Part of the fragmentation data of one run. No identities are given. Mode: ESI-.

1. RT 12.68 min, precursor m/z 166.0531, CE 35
# Ion m/z | rel. int.
166.0531 | 9999
79.9559 | 3803
80.9637 | 319

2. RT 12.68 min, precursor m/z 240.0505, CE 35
# Ion m/z | rel. int.
110.0233 | 9999
128.0338 | 808
111.0074 | 162
127.0945 | 137

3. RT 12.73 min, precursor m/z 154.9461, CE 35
# Ion m/z | rel. int.
154.9461 | 9999
76.9682 | 106
136.9357 | 60

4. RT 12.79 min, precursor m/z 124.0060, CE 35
# Ion m/z | rel. int.
124.0060 | 9999
79.9559 | 4375
106.9794 | 131
51.9096 | 109
72.9769 | 106
60.9555 | 100

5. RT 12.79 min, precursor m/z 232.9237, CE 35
# Ion m/z | rel. int.
214.9123 | 9999
232.9236 | 6332
196.9019 | 147

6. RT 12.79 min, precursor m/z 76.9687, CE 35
# Ion m/z | rel. int.
76.9686 | 9999
59.9659 | 89

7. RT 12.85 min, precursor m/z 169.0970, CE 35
# Ion m/z | rel. int.
169.0970 | 9999
71.0123 | 790
125.0957 | 627
84.0389 | 233
146.0463 | 215

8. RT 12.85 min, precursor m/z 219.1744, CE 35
# Ion m/z | rel. int.
219.1745 | 9999
78.9575 | 127
121.0308 | 89

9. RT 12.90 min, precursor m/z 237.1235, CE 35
# Ion m/z | rel. int.
237.1237 | 9999
193.1335 | 1672
78.9576 | 687
218.9097 | 391
200.9004 | 267
143.9208 | 243

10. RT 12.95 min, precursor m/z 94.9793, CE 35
# Ion m/z | rel. int.
76.9686 | 9999
94.9792 | 5400

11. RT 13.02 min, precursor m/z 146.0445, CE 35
# Ion m/z | rel. int.
102.0546 | 9999
128.0341 | 5190
146.0434 | 3653
95.9521 | 723

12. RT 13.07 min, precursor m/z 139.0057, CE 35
# Ion m/z | rel. int.
78.9576 | 9999
73.0281 | 4768
113.9339 | 724
93.8830 | 597

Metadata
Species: Mus musculus
MS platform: Thermo Q Exactive Orbitrap
Method: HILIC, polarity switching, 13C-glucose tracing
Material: placenta
Genotype: wild type
This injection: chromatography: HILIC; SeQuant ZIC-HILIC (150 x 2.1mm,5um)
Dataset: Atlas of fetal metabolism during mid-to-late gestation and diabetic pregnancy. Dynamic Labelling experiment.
